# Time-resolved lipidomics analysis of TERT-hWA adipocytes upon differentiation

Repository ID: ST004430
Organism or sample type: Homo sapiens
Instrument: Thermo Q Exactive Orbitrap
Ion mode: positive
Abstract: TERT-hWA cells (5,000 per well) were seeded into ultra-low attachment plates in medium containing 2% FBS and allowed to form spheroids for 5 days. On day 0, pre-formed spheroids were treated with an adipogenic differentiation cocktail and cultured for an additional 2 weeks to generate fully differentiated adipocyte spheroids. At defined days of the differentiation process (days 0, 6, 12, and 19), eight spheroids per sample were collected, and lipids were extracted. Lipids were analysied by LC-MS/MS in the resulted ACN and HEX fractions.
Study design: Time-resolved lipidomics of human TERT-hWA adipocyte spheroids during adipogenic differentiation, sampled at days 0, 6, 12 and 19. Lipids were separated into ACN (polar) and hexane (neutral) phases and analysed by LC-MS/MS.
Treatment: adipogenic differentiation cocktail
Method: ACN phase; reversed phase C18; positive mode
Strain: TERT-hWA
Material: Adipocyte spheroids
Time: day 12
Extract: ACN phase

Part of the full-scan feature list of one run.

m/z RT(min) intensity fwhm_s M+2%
262.165 29.43 1.2e5 984 -
304.176 29.43 1.2e5 684 -
495.834 29.43 6.8e4 759 -
478.927 29.43 6.8e4 24 -
774.274 29.43 6.0e4 42 -
276.262 29.43 5.1e4 45 -
353.230 29.43 4.8e4 37 -
303.985 29.47 6.7e4 350 -
260.194 29.52 9.5e4 623 -
276.181 29.52 7.7e4 668 -
538.801 29.52 5.2e4 53 -
400.234 29.56 9.5e4 697 -
470.246 29.56 9.4e4 533 -
416.374 29.56 7.0e4 114 -
585.450 29.56 6.9e4 220 -
709.826 29.56 5.7e4 45 -
385.154 29.61 9.5e4 812 -
351.330 29.61 9.3e4 729 -
470.812 29.61 7.5e4 905 -
299.258 29.65 8.2e4 756 -
585.476 29.65 6.0e4 69 -
465.378 29.69 8.4e4 655 -
252.051 29.69 6.8e4 140 -
304.212 29.69 6.7e4 207 -
646.460 29.69 5.9e4 80 -
387.136 29.69 5.7e4 132 -
290.277 29.69 5.6e4 32 -
405.264 29.69 5.4e4 48 -
563.823 29.69 5.3e4 16 -
308.171 29.69 5.0e4 24 -
251.164 29.74 1.1e5 817 -
453.399 29.74 9.2e4 953 -
410.940 29.74 5.8e4 48 -
323.182 29.74 5.1e4 40 -
256.264 29.78 1.3e5 828 -
255.196 29.78 1.2e5 820 -
337.163 29.78 7.1e4 671 -
441.211 29.78 7.0e4 366 -
555.467 29.78 6.9e4 236 -
833.242 29.78 5.0e4 21 -
300.181 29.83 6.8e4 567 -
761.222 29.83 6.3e4 109 -
297.206 29.83 5.6e4 29 -
256.162 29.83 5.0e4 19 -
357.204 29.87 5.5e4 66 -
263.164 29.87 5.2e4 29 -
325.199 29.91 9.8e4 884 -
702.537 29.91 6.9e4 461 -
319.285 29.91 6.6e4 467 -
327.382 29.91 6.2e4 135 -
300.217 29.91 5.5e4 19 -
281.211 29.91 5.3e4 34 -
308.941 29.96 1.3e5 390 -
332.207 29.96 1.3e5 804 -
287.148 29.96 4.7e4 16 -
309.168 30.00 1.0e5 783 -
616.816 30.00 9.2e4 273 -
280.176 30.00 4.7e4 19 -
338.269 30.05 1.3e5 440 -
327.178 30.05 1.1e5 642 -
378.321 30.05 5.4e4 26 -
560.522 30.05 5.2e4 13 -
301.164 30.09 6.6e4 626 -
468.816 30.09 6.2e4 64 -
257.100 30.14 7.6e4 836 -
524.835 30.14 6.9e4 58 -
463.132 30.14 6.2e4 19 -
322.296 30.14 5.8e4 29 -
252.217 30.14 4.8e4 24 -
265.142 30.18 1.0e5 689 -
283.175 30.18 6.6e4 525 -
468.873 30.18 6.5e4 66 -
330.264 30.22 5.8e4 45 -
688.521 30.22 4.6e4 45 -
371.101 30.27 7.0e4 122 -
257.211 30.27 6.0e4 37 -
279.194 30.27 5.4e4 26 -
391.311 30.27 4.9e4 19 -
360.238 30.27 4.7e4 19 -
295.190 30.31 6.9e4 347 -
341.094 30.31 6.8e4 411 -
274.172 30.31 5.2e4 29 -
307.304 30.31 5.1e4 24 -
352.234 30.36 7.2e4 159 -
818.782 30.36 5.5e4 16 -
493.894 30.36 5.3e4 40 -
339.142 30.40 1.4e5 671 -
306.191 30.40 9.2e4 724 -
553.198 30.40 8.3e4 1078 -
286.274 30.40 5.5e4 29 -
374.063 30.40 5.4e4 32 -
365.194 30.40 5.2e4 79 -
260.186 30.44 1.5e5 769 -
399.250 30.44 7.3e4 910 -
450.358 30.49 1.5e5 650 -
534.863 30.49 1.3e5 408 -
355.173 30.49 7.8e4 342 -
601.472 30.49 6.1e4 151 -
344.035 30.49 6.1e4 74 -
284.331 30.49 5.9e4 101 -
334.295 30.49 5.6e4 111 -
738.826 30.49 5.3e4 37 -
560.521 30.49 5.2e4 27 -
483.409 30.53 1.5e5 1059 -
271.227 30.53 7.8e4 729 -
274.189 30.53 7.6e4 671 -
351.178 30.53 6.6e4 204 -
257.175 30.53 6.4e4 291 -
387.136 30.53 5.3e4 24 -
359.206 30.53 5.0e4 19 -
538.146 30.58 6.6e4 307 -
463.132 30.58 6.1e4 122 -
339.289 30.58 5.0e4 19 -
279.143 30.58 4.4e4 40 -
371.885 30.62 5.5e4 58 -
304.212 30.62 5.3e4 82 -
374.218 30.62 5.1e4 21 -
353.157 30.67 8.1e4 812 -
752.792 30.67 6.3e4 45 -
383.169 30.71 9.1e4 673 -
301.988 30.71 7.1e4 366 -
369.298 30.71 6.3e4 53 -
268.199 30.71 5.8e4 19 -
297.206 30.71 5.5e4 50 -
290.277 30.71 5.2e4 45 -
267.269 30.75 5.8e4 35 -
313.162 30.80 1.6e5 937 -
295.152 30.80 1.3e5 788 -
478.927 30.80 6.7e4 159 -
310.200 30.80 6.0e4 53 -
305.172 30.80 5.7e4 82 -
279.194 30.80 5.6e4 29 -
276.262 30.80 5.3e4 24 -
341.195 30.84 7.8e4 753 -
367.210 30.84 5.4e4 37 -
251.126 30.89 1.3e5 785 -
293.210 30.89 8.4e4 825 -
429.320 30.89 6.0e4 61 -
369.189 30.93 1.2e5 886 -
289.178 30.93 6.6e4 125 -
300.217 30.93 5.9e4 66 -
567.893 30.93 5.6e4 37 -
353.230 30.93 5.3e4 19 -
276.217 30.97 8.3e4 149 -
524.396 30.97 7.3e4 50 -
832.242 30.97 7.0e4 575 -
272.259 30.97 5.5e4 32 -
302.160 30.97 4.9e4 24 -
387.136 31.02 5.8e4 24 -
476.419 31.06 5.9e4 74 -
300.202 31.11 1.5e5 1035 -
295.116 31.11 1.2e5 607 -
297.131 31.11 1.1e5 655 -
343.173 31.11 9.6e4 647 -
317.136 31.11 8.6e4 868 -
585.450 31.11 6.8e4 74 -
316.212 31.11 6.8e4 85 -
462.147 31.11 5.6e4 45 -
290.953 31.11 5.6e4 80 -
285.206 31.11 5.2e4 19 -
276.145 31.11 5.2e4 53 -
381.189 31.15 9.6e4 804 -
297.169 31.15 9.6e4 727 -
277.178 31.15 8.9e4 939 -
307.152 31.15 5.9e4 77 -
402.358 31.15 5.9e4 58 -
286.165 31.15 5.2e4 32 -
372.066 31.20 5.8e4 37 -
371.101 31.20 5.6e4 21 -
391.108 31.24 1.3e5 812 -
268.199 31.24 5.2e4 16 -
628.500 31.28 1.1e5 830 -
326.269 31.28 9.8e4 636 -
307.304 31.28 6.3e4 56 -
416.374 31.28 5.9e4 48 -
408.332 31.28 5.2e4 37 -
613.184 31.33 8.7e4 371 -
300.114 31.33 5.1e4 50 -
468.816 31.37 6.9e4 88 -
538.801 31.37 6.2e4 61 -
272.259 31.37 6.1e4 13 -
644.495 31.42 1.1e5 671 -
293.136 31.42 9.2e4 791 -
670.838 31.42 8.5e4 278 -
279.194 31.42 5.3e4 69 -
371.885 31.42 5.0e4 29 -
466.876 31.46 1.5e5 437 -
352.248 31.46 1.3e5 589 -
315.150 31.46 8.1e4 639 -
392.229 31.46 6.5e4 98 -
272.222 31.46 6.4e4 180 -
374.063 31.46 5.6e4 29 -
497.425 31.51 9.9e4 777 -
280.176 31.51 5.1e4 35 -
395.357 31.55 1.5e5 828 -
261.243 31.55 1.3e5 711 -
333.300 31.55 1.1e5 942 -
330.264 31.55 5.9e4 61 -
344.035 31.55 5.6e4 24 -
374.218 31.55 4.9e4 19 -
584.474 31.59 1.5e5 1014 -
271.190 31.59 8.3e4 931 -
300.181 31.59 6.6e4 50 -
353.194 31.59 6.4e4 170 -
326.254 31.59 6.0e4 72 -
588.553 31.64 6.2e4 196 -
276.262 31.64 6.2e4 48 -
288.217 31.64 5.6e4 27 -
658.511 31.68 1.4e5 1062 -
344.866 31.68 1.3e5 987 -
568.325 31.68 6.0e4 106 -
311.295 31.68 5.9e4 48 -
279.121 31.73 7.4e4 721 -
391.311 31.73 4.6e4 40 -
293.173 31.77 1.2e5 804 -
279.180 31.77 7.8e4 390 -
258.207 31.77 5.6e4 58 -
548.829 31.82 1.1e5 241 -
276.879 31.82 7.8e4 905 -
267.232 31.82 7.0e4 88 -
306.243 31.82 6.7e4 209 -
387.136 31.82 5.9e4 21 -
291.157 31.82 5.9e4 146 -
646.460 31.82 5.3e4 50 -
563.371 31.86 7.4e4 112 -
477.333 31.86 5.7e4 29 -
524.396 31.86 4.9e4 29 -
806.814 31.86 4.7e4 24 -
267.158 31.90 1.3e5 950 -
397.184 31.90 9.1e4 650 -
267.269 31.90 5.7e4 16 -
359.205 31.90 5.4e4 24 -
682.807 31.95 1.4e5 196 -
309.131 31.95 1.1e5 740 -
420.969 31.95 1.0e5 249 -
337.235 31.95 9.7e4 913 -
818.782 31.95 7.8e4 112 -
738.826 31.95 6.2e4 106 -
400.885 31.95 5.5e4 82 -
278.269 31.99 8.1e4 820 -
665.462 31.99 6.7e4 96 -
560.522 31.99 6.7e4 69 -
268.199 31.99 5.8e4 53 -
585.477 31.99 5.3e4 61 -
300.114 31.99 5.2e4 37 -
567.322 32.04 1.4e5 937 -
290.196 32.04 6.3e4 61 -
257.175 32.04 6.2e4 72 -
601.472 32.04 5.2e4 37 -
283.152 32.08 1.5e5 769 -
429.262 32.08 1.3e5 966 -
283.175 32.08 7.0e4 53 -
252.051 32.08 6.8e4 58 -
613.184 32.08 5.8e4 35 -
555.177 32.08 5.2e4 90 -
635.880 32.08 4.8e4 27 -
284.994 32.13 1.5e5 668 -
283.116 32.13 1.2e5 613 -
541.451 32.13 7.9e4 711 -
684.804 32.13 7.7e4 202 -
752.792 32.13 6.7e4 77 -
353.230 32.13 5.9e4 45 -
276.145 32.13 5.8e4 32 -
297.206 32.13 5.2e4 29 -
325.163 32.17 1.3e5 708 -
602.851 32.17 1.0e5 318 -
672.526 32.17 7.4e4 435 -
310.200 32.17 7.0e4 21 -
371.101 32.17 6.2e4 24 -
297.279 32.17 6.0e4 24 -
286.165 32.17 5.6e4 37 -
307.152 32.17 5.5e4 29 -
295.190 32.17 5.2e4 40 -
352.983 32.21 9.8e4 610 -
641.838 32.21 9.2e4 281 -
330.170 32.21 8.3e4 775 -
341.930 32.21 7.7e4 239 -
832.242 32.21 6.8e4 32 -
439.872 32.21 6.6e4 210 -
761.221 32.21 6.6e4 42 -
339.178 32.21 6.5e4 96 -
468.873 32.21 5.7e4 35 -
346.032 32.21 5.6e4 42 -
323.147 32.26 1.3e5 695 -
488.956 32.26 1.1e5 212 -
399.200 32.26 8.1e4 695 -
455.314 32.26 7.3e4 974 -
389.346 32.26 6.9e4 27 -
367.210 32.26 5.8e4 82 -
290.953 32.26 4.8e4 35 -
311.256 32.30 1.2e5 1252 -
385.235 32.30 1.0e5 913 -
281.136 32.30 9.3e4 809 -
303.985 32.30 6.2e4 64 -
614.819 32.35 1.5e5 223 -
385.184 32.35 1.3e5 745 -
709.826 32.35 8.3e4 170 -
477.906 32.35 6.5e4 207 -
287.147 32.35 6.0e4 45 -
493.895 32.35 5.6e4 21 -
307.189 32.35 5.5e4 40 -
273.139 32.35 5.5e4 58 -
469.330 32.39 1.3e5 1033 -
286.908 32.39 1.0e5 1059 -
367.173 32.39 9.2e4 719 -
381.341 32.39 6.8e4 453 -
585.450 32.39 6.7e4 37 -
353.194 32.39 5.4e4 35 -
288.217 32.39 5.4e4 21 -
330.264 32.39 5.1e4 16 -
299.185 32.39 4.9e4 24 -
408.332 32.39 4.9e4 21 -
344.228 32.44 1.3e5 676 -
573.851 32.44 1.1e5 239 -
377.327 32.44 8.2e4 676 -
309.284 32.44 7.1e4 114 -
334.295 32.44 5.8e4 48 -
272.259 32.44 5.4e4 27 -
750.794 32.48 1.0e5 188 -
331.224 32.48 9.7e4 945 -
335.175 32.48 9.6e4 825 -
777.813 32.48 7.4e4 85 -
262.051 32.52 1.6e5 339 -
349.060 32.52 1.6e5 947 -
305.172 32.52 6.5e4 77 -
277.911 32.57 1.6e5 16 -
719.855 32.57 1.3e5 61 -
355.282 32.57 1.0e5 228 -
399.309 32.57 9.7e4 788 -
315.179 32.57 9.7e4 939 -
265.105 32.57 8.5e4 799 -
884.829 32.57 7.9e4 16 -
429.319 32.57 6.7e4 48 -
413.323 32.57 5.2e4 19 -
694.833 32.61 1.5e5 16 -
969.799 32.61 1.5e5 11 -
413.886 32.61 1.5e5 13 -
457.278 32.61 1.5e5 16 -
787.842 32.61 1.4e5 19 -
1032.772 32.61 1.4e5 11 -
313.236 32.61 1.3e5 926 -
762.821 32.61 1.3e5 19 -
1100.759 32.61 1.3e5 11 -
345.898 32.61 1.3e5 24 -
443.335 32.61 1.3e5 170 -
1037.787 32.61 1.3e5 11 -
748.855 32.61 1.3e5 27 -
257.137 32.61 1.2e5 347 -
816.842 32.61 1.2e5 16 -
481.873 32.61 1.1e5 11 -
284.331 32.61 1.1e5 16 -
259.153 32.61 1.0e5 873 -
855.829 32.61 9.9e4 27 -
261.131 32.61 9.7e4 133 -
725.859 32.61 8.2e4 13 -
991.802 32.61 7.7e4 8 -
269.075 32.61 7.0e4 40 -
827.840 32.61 6.1e4 11 -
329.230 32.61 5.9e4 13 -
676.858 32.66 1.6e5 11 -
880.820 32.66 1.5e5 13 -
909.803 32.66 1.5e5 13 -
982.803 32.66 1.4e5 11 -
468.891 32.66 1.1e5 8 -
642.864 32.66 9.5e4 8 -
264.929 32.66 9.2e4 11 -
334.223 32.66 8.9e4 19 -
1050.791 32.66 8.8e4 11 -
270.978 32.66 8.7e4 11 -
1152.772 32.66 8.3e4 11 -
399.179 32.66 7.1e4 19 -
604.867 32.66 6.3e4 11 -
808.325 32.66 5.5e4 11 -
774.331 32.66 5.3e4 13 -
705.842 32.70 1.5e5 11 -
922.802 32.70 1.4e5 13 -
980.769 32.70 1.3e5 13 -
739.836 32.70 1.3e5 13 -
807.823 32.70 1.2e5 13 -
346.010 32.70 1.2e5 8 -
948.808 32.70 1.1e5 13 -
1011.786 32.70 1.1e5 11 -
671.848 32.70 8.7e4 13 -
876.312 32.70 7.9e4 11 -
315.084 32.70 7.7e4 13 -
1116.744 32.70 7.4e4 13 -
255.978 32.70 7.4e4 13 -
1084.782 32.70 7.0e4 11 -
672.854 32.70 6.9e4 11 -
849.803 32.70 6.7e4 11 -
1058.777 32.70 6.3e4 11 -
1113.765 32.70 4.9e4 11 -
815.810 32.70 4.7e4 13 -
252.145 32.74 7.2e4 11 -
883.798 32.74 4.3e4 11 -
355.116 32.74 3.9e4 11 -
287.090 32.74 3.8e4 11 -
327.121 32.74 3.7e4 11 -
588.821 32.74 3.0e4 27 -
314.098 32.84 4.6e4 14 -
